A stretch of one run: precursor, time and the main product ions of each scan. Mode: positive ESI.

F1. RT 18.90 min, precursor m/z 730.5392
547.3148; 11
522.3667; 2
504.1490; 9
494.1049; 71
488.4502; 3
476.1109; 100
466.2177; 3
448.0049; 12
416.8201; 4

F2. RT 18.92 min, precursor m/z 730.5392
547.3330; 12
520.1260; 5
504.4352; 4
502.2847; 4
494.1505; 99
493.5867; 7
478.3869; 3
476.1488; 100
474.2850; 2
448.2240; 3
447.6577; 3
222.9093; 2

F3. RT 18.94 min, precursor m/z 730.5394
671.2962; 3
600.4371; 4
547.2443; 27
520.2941; 9
519.5635; 4
504.5007; 5
502.1204; 9
495.9840; 2
494.0558; 100
492.0567; 5
476.1169; 99
473.7707; 6
468.2665; 7
450.3210; 5
448.0845; 7
446.8936; 3
361.3002; 5
274.9389; 3

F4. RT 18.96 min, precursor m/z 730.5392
713.1224; 4
604.9872; 3
547.8016; 2
547.2375; 18
522.0977; 4
520.4898; 4
519.7645; 5
502.2564; 6
494.2654; 73
493.7230; 8
476.1019; 100
466.2118; 4
450.0030; 5
448.2975; 2
417.0569; 4

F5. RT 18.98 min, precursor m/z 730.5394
696.8148; 2
634.0597; 4
547.2329; 23
522.3536; 3
520.1248; 15
504.1475; 3
502.0359; 4
494.1066; 100
492.2908; 11
476.1499; 96
465.9543; 3
450.2317; 9
448.5071; 3
392.1809; 9
371.8448; 4
367.2172; 4

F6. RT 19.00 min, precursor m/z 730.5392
547.3736; 6
519.9107; 3
506.9729; 3
502.1935; 11
495.9949; 6
494.2008; 60
492.0158; 3
476.1026; 100
473.9094; 6
468.2290; 2
450.3154; 2

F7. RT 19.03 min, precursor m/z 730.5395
622.6754; 4
547.3691; 17
520.2968; 4
519.4541; 4
502.3734; 5
496.3383; 12
494.6931; 3
494.1605; 80
493.6536; 15
477.8837; 2
476.1643; 100
468.0861; 2
466.2834; 4
450.0054; 8
419.9135; 2
391.1507; 3

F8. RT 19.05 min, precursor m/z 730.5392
686.6309; 4
670.1338; 4
589.2281; 6
547.3427; 15
521.9973; 7
520.2310; 6
502.2025; 7
494.1617; 79
477.9880; 2
476.1605; 100
474.2651; 4
468.1722; 2
466.2300; 3
450.3906; 7
448.2332; 11
416.9196; 2
311.1624; 3
240.1413; 3

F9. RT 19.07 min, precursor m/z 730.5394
671.0374; 6
599.1083; 4
547.1767; 24
520.4946; 4
519.9242; 5
504.1717; 5
502.4478; 6
501.8437; 5
496.4506; 6
494.0952; 83
492.2600; 5
478.1982; 11
476.0435; 100
473.4823; 3
468.0722; 7
463.7511; 4
450.2548; 12
416.8984; 6

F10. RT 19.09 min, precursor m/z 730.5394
712.4855; 5
588.7036; 3
568.3555; 4
547.6858; 4
547.0467; 17
522.1105; 6
520.0928; 6
504.1754; 4
502.1262; 15
496.1563; 10
494.0714; 84
491.9862; 4
478.2492; 6
476.1532; 100
468.1497; 11
450.3339; 9
368.2613; 3
237.0580; 5

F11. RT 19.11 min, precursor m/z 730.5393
671.6193; 3
670.2241; 3
603.4709; 2
588.6894; 2
547.2573; 17
520.0447; 11
504.1580; 6
502.2958; 5
496.1101; 5
494.1992; 38
492.0119; 4
478.2137; 7
476.0822; 100
474.3533; 6
468.0631; 8
448.1745; 7

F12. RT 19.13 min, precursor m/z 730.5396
650.9667; 2
547.8335; 3
547.0961; 17
520.1635; 8
504.2604; 3
502.1378; 11
496.2799; 3
494.1010; 56
492.0300; 4
478.0444; 2
476.1431; 100
474.2775; 7
466.2299; 3
450.2742; 13
448.1003; 5
419.2230; 2

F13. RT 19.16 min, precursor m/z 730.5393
589.0205; 2
547.2762; 14
520.3607; 4
503.9872; 3
502.0340; 10
494.2144; 64
492.1788; 12
478.2914; 6
476.1007; 100
474.2151; 4
450.1245; 10
448.0062; 4

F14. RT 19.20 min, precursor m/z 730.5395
683.7160; 3
589.3852; 4
547.5932; 10
522.1036; 14
520.0433; 6
504.0273; 4
502.2135; 9
494.1477; 100
493.5986; 6
492.1854; 7
478.2447; 10
476.1649; 98
474.3876; 15
468.1884; 4
466.2633; 4
450.2391; 6
420.0116; 4
258.0429; 4

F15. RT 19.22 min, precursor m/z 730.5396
713.1315; 5
684.8770; 4
680.6699; 5
604.4000; 5
547.3804; 18
546.8633; 5
522.2373; 16
519.9581; 7
504.1063; 9
502.0444; 14
494.0907; 94
492.3828; 5
490.0482; 5
478.2102; 11
476.1035; 100
468.1998; 4
450.0275; 24
420.1019; 7

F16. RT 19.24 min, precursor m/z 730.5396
712.8159; 4
670.7941; 4
589.2756; 4
547.1960; 17
522.2763; 6
519.9597; 4
504.3893; 8
502.2071; 11
496.0447; 8
494.2343; 41
492.1896; 6
478.0100; 5
476.7744; 4
476.0974; 100
468.3968; 3
467.8335; 6
450.0684; 11
420.1265; 4

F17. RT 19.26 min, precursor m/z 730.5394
680.6772; 4
547.3184; 18
520.2355; 5
502.1891; 5
496.1873; 5
494.0988; 88
492.2044; 9
478.3156; 6
476.1591; 100
474.2073; 7
450.2414; 9
447.9807; 2
419.7810; 5
417.2830; 4

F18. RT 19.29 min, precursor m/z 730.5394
712.4872; 2
680.6418; 3
547.1800; 12
522.1948; 19
520.1976; 13
502.3573; 7
494.1461; 80
493.3460; 2
492.1756; 8
478.2609; 4
476.1448; 100
475.4496; 3
474.0427; 7
468.1404; 11
450.2156; 5
449.6570; 8
448.0074; 2
217.2362; 3

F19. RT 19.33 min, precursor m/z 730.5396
694.9578; 3
671.3647; 3
588.0030; 4
547.1477; 34
522.0577; 7
520.1161; 3
504.2007; 4
502.2187; 9
496.0994; 7
494.1240; 72
493.5503; 3
492.1940; 7
478.1631; 10
476.1922; 100
473.9752; 6
468.1381; 3
450.1261; 9
420.0737; 4

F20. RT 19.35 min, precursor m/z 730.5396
684.4311; 2
587.5563; 3
547.4059; 18
521.5540; 7
504.0522; 3
502.2031; 6
496.1675; 5
494.1615; 94
492.1282; 4
478.3488; 6
476.1441; 100
474.1823; 20
466.1148; 5
450.1506; 8
448.1913; 5

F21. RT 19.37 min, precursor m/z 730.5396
632.6337; 4
589.2208; 3
547.5088; 5
546.9686; 11
520.1699; 3
504.3008; 7
502.3726; 4
496.2981; 5
495.7500; 5
494.1925; 62
493.3665; 3
492.5343; 4
491.9795; 3
478.3864; 12
476.1452; 100
474.0536; 17
468.0012; 4
450.2998; 11

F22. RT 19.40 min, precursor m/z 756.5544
720.9976; 6
697.2208; 18
658.0639; 5
614.3948; 7
573.4276; 16
571.3202; 4
547.9106; 5
532.4675; 4
522.0881; 6
520.2180; 64
504.1313; 8
502.1336; 100
494.1786; 52
492.1599; 29
476.1674; 79
474.1235; 15
449.9656; 6
379.7661; 4

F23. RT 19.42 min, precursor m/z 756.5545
725.0164; 7
697.5461; 4
697.0214; 13
695.8867; 4
641.5612; 10
615.5761; 4
573.2739; 15
522.2700; 9
520.1875; 52
504.0266; 14
502.1228; 98
494.0945; 45
476.2001; 100
474.3990; 8
473.8760; 8
449.5399; 4
416.9666; 3
405.9817; 4

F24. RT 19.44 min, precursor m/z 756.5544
712.5400; 5
696.9141; 6
635.7141; 5
622.2744; 7
615.1514; 4
595.2063; 6
573.2279; 21
549.5226; 5
522.2331; 29
520.1888; 100
504.2743; 23
503.3957; 15
502.1248; 62
501.5944; 7
494.2277; 50
476.2078; 92
420.3977; 4
417.2454; 8

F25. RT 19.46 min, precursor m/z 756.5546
732.4366; 4
697.2335; 3
696.5776; 13
645.0438; 7
573.2859; 27
568.0171; 8
528.3723; 6
522.0967; 10
520.2181; 100
504.3416; 9
502.2281; 94
494.1732; 46
492.2751; 13
476.1286; 99
450.0579; 4
446.1628; 6
443.2030; 3
417.3128; 5

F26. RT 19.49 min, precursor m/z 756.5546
697.2539; 2
695.8017; 2
573.2514; 12
522.2712; 9
520.1810; 45
504.2916; 18
502.1622; 70
494.0325; 24
491.9231; 8
476.1895; 100
474.1888; 22
467.5180; 3
442.9499; 2
404.2416; 2
353.0892; 3

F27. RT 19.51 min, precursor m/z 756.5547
728.8698; 16
615.1998; 18
573.2791; 53
549.5706; 9
548.4915; 5
546.1483; 5
528.6029; 9
521.8461; 6
520.2232; 100
519.6345; 13
504.3093; 8
502.1010; 91
494.0718; 56
476.1719; 97
474.9456; 6
474.0603; 9
467.7477; 6
450.2392; 5

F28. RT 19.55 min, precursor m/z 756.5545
696.4944; 3
658.1865; 3
615.2255; 13
608.9097; 7
587.3218; 7
573.2193; 32
522.2213; 16
520.1496; 51
504.2084; 14
502.1662; 93
501.4472; 3
494.0771; 44
491.8531; 4
476.1106; 100
474.2010; 9
450.3020; 6
416.8525; 5
311.2723; 4

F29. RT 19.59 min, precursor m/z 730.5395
680.6732; 100
680.0555; 17
494.1620; 4
476.1446; 5
444.6889; 2
310.8767; 2
236.9458; 29

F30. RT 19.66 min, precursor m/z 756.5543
738.3771; 19
697.2883; 12
615.1562; 33
573.3273; 46
571.0379; 7
546.0829; 22
522.2079; 31
520.0977; 53
504.4326; 49
502.2256; 100
500.2816; 18
494.0575; 81
492.1068; 51
478.1369; 13
476.2142; 95
474.1041; 16
450.1380; 34
276.1090; 8

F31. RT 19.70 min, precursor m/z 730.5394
680.7131; 100
680.1650; 26
476.1304; 2
310.8784; 5
236.9525; 25

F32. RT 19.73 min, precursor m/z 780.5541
762.3159; 8
736.2442; 5
721.0430; 62
720.0479; 100
719.1593; 7
639.0948; 24
638.2509; 13
597.1985; 21
596.3536; 11
595.4599; 9
544.1257; 8
541.9974; 26
526.1318; 19
524.2512; 65
496.1353; 60
494.2515; 9
478.2836; 68
476.0617; 6

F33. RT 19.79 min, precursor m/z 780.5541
763.3302; 6
762.0325; 9
721.2327; 59
720.0718; 100
718.9907; 11
681.4265; 6
639.3973; 12
638.7485; 12
638.2031; 6
597.2949; 16
596.3556; 12
542.1328; 18
526.0623; 4
524.1707; 87
516.6676; 5
496.0551; 52
494.2131; 10
478.2057; 51

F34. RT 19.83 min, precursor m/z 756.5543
714.1913; 5
669.1811; 6
658.6176; 6
629.4011; 7
615.1367; 10
573.1125; 23
549.3531; 14
546.1362; 11
528.1432; 10
520.1013; 53
504.0667; 42
502.1984; 100
494.1809; 54
492.3219; 29
476.0931; 81
474.1392; 25
468.0554; 16
450.3988; 8

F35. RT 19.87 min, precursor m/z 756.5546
669.5768; 11
615.3268; 7
614.6363; 14
574.1408; 10
573.3093; 35
546.2081; 7
522.1318; 21
520.1083; 50
518.1364; 14
504.2013; 47
502.1991; 100
501.6922; 9
494.2250; 55
492.0500; 17
478.1257; 12
476.2685; 74
475.7042; 9
474.1121; 30

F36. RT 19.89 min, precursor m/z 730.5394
680.7050; 100
680.0919; 12
310.8919; 3
236.9223; 24

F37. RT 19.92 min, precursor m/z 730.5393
680.7139; 100
680.1588; 25
476.1529; 2
310.8987; 3
236.9175; 26

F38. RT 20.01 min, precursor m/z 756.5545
697.0544; 22
616.3469; 13
615.2952; 30
614.5182; 13
573.4014; 59
545.9036; 13
528.1766; 22
522.2158; 77
520.1198; 100
502.2675; 94
500.2029; 22
494.3527; 31
493.8147; 15
492.1992; 23
478.2679; 23
476.0318; 82
474.1418; 27
417.1196; 15

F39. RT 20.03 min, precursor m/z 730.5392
680.6705; 100
680.0074; 10
310.8498; 2
236.9181; 22

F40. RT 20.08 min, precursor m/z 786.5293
767.9785; 3
743.6843; 3
743.1056; 75
645.2522; 29
601.7883; 4
601.2529; 100
504.2943; 3
339.2158; 2

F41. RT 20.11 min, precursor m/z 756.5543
737.8779; 15
697.1173; 47
629.8025; 36
615.1447; 74
614.3569; 18
613.7389; 15
573.4404; 61
522.2760; 33
520.0888; 44
504.2834; 82
502.1500; 87
500.2568; 38
495.9975; 33
494.2434; 69
492.0693; 52
478.2364; 25
476.2492; 100
474.1015; 80

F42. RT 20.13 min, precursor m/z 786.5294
743.1420; 43
742.5458; 3
645.3463; 20
601.6995; 6
601.1944; 100

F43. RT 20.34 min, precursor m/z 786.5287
769.0253; 4
743.3040; 51
742.7682; 15
700.5300; 2
698.4466; 2
688.4225; 8
682.4395; 2
645.2719; 34
601.2502; 100
504.2190; 2
447.3773; 3
339.2007; 2

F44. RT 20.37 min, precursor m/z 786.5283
743.0807; 58
727.2993; 3
688.3288; 8
645.4391; 20
644.8505; 5
601.1791; 100
339.2369; 3

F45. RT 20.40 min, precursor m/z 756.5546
738.3284; 6
615.7080; 13
615.2076; 100
614.1019; 10
573.2126; 21
522.1563; 32
520.3233; 22
518.0922; 17
504.2156; 33
502.2283; 17
500.1077; 23
496.0058; 16
494.2718; 8
492.0724; 10
478.1857; 21
476.0225; 11
474.1619; 23
367.1066; 6

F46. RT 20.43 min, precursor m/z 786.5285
768.3039; 3
743.2913; 18
742.6601; 11
727.2415; 4
688.4434; 8
687.8143; 2
645.3710; 23
601.7018; 6
601.2006; 100

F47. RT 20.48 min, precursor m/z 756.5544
738.2776; 9
654.2300; 6
615.2535; 100
613.4003; 6
573.3827; 22
522.3078; 14
520.1896; 7
518.1725; 18
504.3299; 18
502.2229; 11
500.2621; 20
499.6915; 8
496.2382; 33
494.1565; 21
492.0359; 22
478.2632; 33
476.3138; 18
474.2006; 33

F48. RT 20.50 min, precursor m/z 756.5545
713.0324; 6
615.1425; 100
573.2637; 15
521.8496; 6
520.2011; 19
518.1174; 26
504.4256; 28
503.8577; 9
502.0573; 20
500.2373; 49
499.7173; 7
496.1492; 25
494.7258; 7
492.1015; 30
478.1709; 29
476.0799; 18
474.1104; 36
296.8208; 6

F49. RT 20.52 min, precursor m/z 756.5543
737.7766; 7
615.2639; 100
614.5035; 7
573.1813; 6
522.2933; 29
520.2443; 15
518.0652; 32
504.1086; 34
502.1508; 31
500.1508; 34
496.1180; 40
494.1824; 11
492.1291; 38
478.2185; 57
474.1190; 30
449.8370; 8
415.2385; 6
287.0570; 7

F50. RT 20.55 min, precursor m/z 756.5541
615.3771; 100
614.8522; 52
614.1430; 15
584.8875; 14
528.2192; 17
522.1272; 16
520.1985; 40
517.9500; 15
504.2003; 60
502.2186; 12
500.2566; 84
496.2032; 82
494.2186; 17
492.1300; 21
478.0991; 55
476.1167; 13
474.1531; 40
450.2651; 24

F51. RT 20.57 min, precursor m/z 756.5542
733.4313; 7
697.4170; 5
695.7812; 4
615.2236; 100
614.3218; 14
573.1075; 21
522.1482; 18
520.1536; 5
517.9843; 19
504.2141; 46
502.2726; 14
500.1718; 27
496.2278; 47
493.9640; 6
492.1791; 20
478.1716; 44
476.1535; 7
474.2043; 41

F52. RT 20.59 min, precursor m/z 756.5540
738.3780; 7
725.4076; 11
626.5285; 8
615.2870; 100
614.5369; 25
573.2365; 18
522.2663; 18
520.2124; 15
518.1365; 20
504.3285; 24
500.3298; 38
496.0359; 42
492.1054; 15
478.2072; 30
476.0701; 8
474.1442; 49
468.2623; 7
338.1917; 7

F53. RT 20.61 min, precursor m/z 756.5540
738.3857; 21
725.3365; 12
713.5612; 14
697.4693; 15
696.1335; 17
615.1378; 100
613.8975; 16
573.3538; 35
522.2274; 31
520.1978; 14
518.2388; 24
504.2226; 68
500.1756; 84
496.0494; 77
492.0684; 42
478.2180; 77
476.1816; 38
474.1426; 81

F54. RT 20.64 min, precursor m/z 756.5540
737.0876; 9
697.3798; 5
615.2363; 100
572.9999; 19
522.1542; 27
520.2739; 5
518.1367; 45
504.2175; 66
502.6086; 8
500.2422; 59
496.0240; 31
494.5052; 10
492.0963; 64
478.1111; 46
476.4367; 5
474.1295; 50
453.7047; 9
392.1172; 7

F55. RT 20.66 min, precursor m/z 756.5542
733.0807; 9
724.5495; 7
655.4930; 6
622.8375; 12
615.2567; 100
614.3535; 17
573.2946; 14
528.3126; 7
522.2789; 28
520.1328; 17
518.0325; 9
504.2029; 30
500.1016; 64
499.3085; 6
496.2493; 43
491.9137; 17
478.2235; 24
474.0305; 25

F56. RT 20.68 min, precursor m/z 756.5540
738.3902; 11
733.3578; 22
615.1584; 100
613.4163; 11
573.3235; 18
522.1465; 33
518.1036; 22
504.3603; 53
503.8442; 8
502.1499; 11
500.0719; 47
496.1192; 38
494.2424; 6
492.0799; 30
478.5515; 10
478.0356; 38
476.5650; 6
474.2343; 59

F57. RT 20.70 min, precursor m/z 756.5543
738.8020; 9
713.1884; 10
704.2735; 9
695.8328; 10
615.1946; 100
573.3625; 34
572.1638; 11
522.0630; 28
518.0364; 12
504.7026; 11
504.1419; 98
502.2629; 18
500.0715; 48
496.1484; 31
492.1591; 30
478.1320; 39
476.3225; 16
474.1629; 74

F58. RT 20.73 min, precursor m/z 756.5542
696.1849; 27
615.3599; 100
614.6163; 12
613.4351; 7
573.2086; 17
522.2432; 36
518.3162; 23
504.1348; 59
502.3323; 10
500.4140; 44
499.8581; 25
496.1059; 48
494.2762; 11
492.1646; 39
478.1580; 33
476.3193; 8
474.1657; 52
468.1533; 13

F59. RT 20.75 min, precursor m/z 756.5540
713.2806; 6
697.1453; 10
696.2607; 8
615.1279; 100
611.9641; 4
573.4393; 8
572.8810; 8
522.1862; 25
518.1890; 17
504.2892; 50
500.2647; 22
496.0713; 14
494.3436; 5
492.2036; 39
478.0867; 16
474.1397; 39
414.0028; 4
306.0754; 4

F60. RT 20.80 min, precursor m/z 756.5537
737.3156; 7
697.2005; 37
696.2401; 36
629.2335; 8
615.3241; 100
614.8074; 9
613.2740; 9
528.0966; 10
522.2083; 49
517.9926; 10
504.1219; 61
500.3058; 43
496.3854; 29
495.7919; 13
492.1231; 25
478.2066; 38
476.1972; 13
474.1737; 42

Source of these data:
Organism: Homo sapiens
Preparation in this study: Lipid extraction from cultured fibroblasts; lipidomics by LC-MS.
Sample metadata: material: fibroblast cells; genotype: PEX11 knockdown; treatment: human cytomegalovirus infection
Study: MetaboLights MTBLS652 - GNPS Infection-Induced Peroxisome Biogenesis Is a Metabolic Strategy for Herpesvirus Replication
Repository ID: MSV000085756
